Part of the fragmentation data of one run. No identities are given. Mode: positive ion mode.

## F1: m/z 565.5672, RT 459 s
mass, abundance
145.0002, 84
281.2810, 193
282.2672, 999
283.2717, 180
299.2939, 291
309.3152, 167
310.3010, 937
311.3054, 185
327.3278, 228
565.5600, 117

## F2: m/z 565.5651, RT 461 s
mass, abundance
90.9464, 67
281.2827, 141
282.2667, 686
283.2714, 141
284.2861, 48
299.2981, 105
309.3153, 64
310.3000, 999
311.3085, 83
327.3256, 152

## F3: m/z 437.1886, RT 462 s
mass, abundance
123.0156, 136
158.9509, 55
184.8643, 61
191.0487, 67
209.0632, 72
251.1069, 57
331.1982, 86
377.1687, 80
435.2357, 79
437.1870, 999

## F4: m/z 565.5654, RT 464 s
mass, abundance
281.2825, 254
282.2657, 999
283.2698, 265
299.2948, 214
309.3212, 112
310.2985, 936
311.3024, 285
327.3264, 452
328.3315, 110
563.3603, 87

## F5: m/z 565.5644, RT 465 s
mass, abundance
281.2822, 99
282.2650, 997
283.2696, 243
299.2952, 269
309.3188, 224
310.2996, 999
311.3018, 286
327.3277, 189
328.3269, 128
565.5718, 150

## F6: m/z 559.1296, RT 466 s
mass, abundance
184.8634, 16
557.4190, 18
559.1298, 999

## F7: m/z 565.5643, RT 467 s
mass, abundance
281.2864, 195
282.2657, 999
299.2923, 317
309.3149, 94
310.3007, 814
311.3032, 307
327.3272, 326
562.1321, 120
563.1234, 143
565.5659, 159

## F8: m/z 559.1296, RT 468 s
mass, abundance
557.3751, 5
559.1293, 999

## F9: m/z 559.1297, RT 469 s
mass, abundance
90.9446, 19
98.9564, 14
162.9785, 12
181.0619, 14
184.8681, 12
194.9164, 12
288.8279, 17
557.2993, 13
557.5220, 15
559.1313, 999

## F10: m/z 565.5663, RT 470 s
mass, abundance
281.2800, 213
282.2675, 999
283.2717, 194
299.2952, 298
309.3172, 122
310.2996, 981
311.3020, 158
327.3259, 121
563.1276, 112
565.5717, 99

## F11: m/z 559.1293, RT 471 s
mass, abundance
236.9064, 39
294.8582, 32
304.8152, 32
559.1292, 999

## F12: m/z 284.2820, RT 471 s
mass, abundance
80.9167, 67
88.0443, 85
100.0794, 71
102.0598, 96
107.0554, 54
119.0574, 99
149.0720, 55
230.8592, 54
240.2532, 124
284.2813, 999

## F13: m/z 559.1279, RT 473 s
mass, abundance
90.9437, 42
123.0145, 63
184.8652, 38
542.4227, 35
559.1269, 999

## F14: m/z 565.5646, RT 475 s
mass, abundance
184.8692, 88
226.9368, 81
281.2789, 300
282.2660, 999
283.2689, 233
299.2944, 382
309.3175, 222
310.3013, 882
311.3028, 237
327.3247, 213

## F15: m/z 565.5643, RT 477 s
mass, abundance
281.2860, 216
282.2659, 951
283.2712, 184
299.2940, 134
309.3140, 121
310.3002, 999
311.3035, 247
327.3282, 158
328.3324, 130
565.5684, 64

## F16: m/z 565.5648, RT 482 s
mass, abundance
281.2828, 155
282.2661, 999
283.2713, 244
284.2753, 93
299.2940, 293
300.2944, 89
309.3175, 220
310.2988, 969
311.3014, 126
327.3262, 240

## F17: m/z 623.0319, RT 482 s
mass, abundance
393.9647, 158
413.9683, 101
415.9679, 96
455.9821, 151
475.9883, 166
477.9849, 281
540.0039, 810
541.0056, 91
558.0151, 262
623.0319, 999

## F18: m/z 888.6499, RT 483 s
mass, abundance
104.0763, 476
184.0506, 210
482.3578, 177
483.3612, 105
510.3880, 325
511.3967, 95
544.3113, 50
572.3492, 45
870.6444, 103
888.6484, 999

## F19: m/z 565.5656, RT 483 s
mass, abundance
281.2812, 173
282.2653, 821
283.2683, 319
284.2743, 102
299.2966, 220
309.3149, 161
310.2995, 999
311.3044, 227
327.3217, 333
563.1260, 106

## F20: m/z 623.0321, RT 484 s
mass, abundance
393.9639, 172
413.9708, 125
415.9662, 100
455.9843, 144
475.9907, 179
477.9859, 316
540.0042, 791
541.0075, 116
558.0151, 281
623.0325, 999

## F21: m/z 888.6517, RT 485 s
mass, abundance
104.0764, 414
184.0524, 219
482.3573, 236
483.3598, 96
510.3881, 284
511.3901, 77
520.5066, 39
870.6317, 64
871.6385, 71
888.6506, 999

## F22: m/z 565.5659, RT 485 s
mass, abundance
184.8689, 163
281.2851, 279
282.2663, 957
283.2686, 223
299.2931, 388
309.3129, 283
310.3003, 999
311.3037, 151
327.3269, 260
565.5656, 112

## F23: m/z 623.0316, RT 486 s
mass, abundance
331.9444, 102
393.9641, 207
413.9712, 132
415.9649, 102
455.9827, 155
475.9894, 189
477.9863, 317
540.0041, 862
558.0167, 290
623.0328, 999

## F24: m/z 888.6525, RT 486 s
mass, abundance
104.0761, 512
184.0526, 245
482.3552, 319
483.3621, 116
510.3906, 217
511.3968, 81
544.3214, 50
587.5508, 49
870.6389, 67
888.6530, 999

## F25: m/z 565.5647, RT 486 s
mass, abundance
184.8678, 80
281.2824, 194
282.2661, 999
283.2705, 206
299.2935, 246
300.2959, 77
309.3172, 174
310.2999, 979
311.3028, 280
327.3245, 221

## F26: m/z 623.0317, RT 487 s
mass, abundance
331.9445, 102
393.9637, 173
413.9717, 118
415.9661, 103
455.9842, 150
475.9895, 179
477.9865, 259
540.0037, 855
558.0150, 236
623.0315, 999

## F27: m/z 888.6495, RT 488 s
mass, abundance
104.0764, 449
105.0800, 101
184.0522, 237
482.3568, 346
483.3600, 86
510.3920, 264
572.3469, 60
870.6401, 115
871.6547, 72
888.6511, 999

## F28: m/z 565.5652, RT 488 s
mass, abundance
281.2838, 128
282.2660, 999
283.2685, 262
299.2915, 211
309.3150, 129
310.3013, 781
311.3019, 205
327.3252, 233
328.3284, 81
565.5627, 88

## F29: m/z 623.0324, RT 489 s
mass, abundance
331.9445, 97
393.9641, 182
413.9696, 101
415.9666, 121
455.9828, 143
475.9899, 175
477.9844, 264
540.0034, 834
558.0152, 279
623.0314, 999

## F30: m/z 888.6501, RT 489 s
mass, abundance
104.0759, 467
184.0526, 244
407.1714, 39
482.3578, 299
483.3536, 65
510.3903, 300
511.3942, 79
587.5464, 64
870.6450, 102
888.6486, 999

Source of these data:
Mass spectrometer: maXis
Run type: standard
Method: C18 reverse phase, ESI positive, maXis
Material: cembrane diterpene reference compounds
Extract: dichloromethane-methanol (1:1)
Study: Sarcophyton coral samples from Palau
Accession: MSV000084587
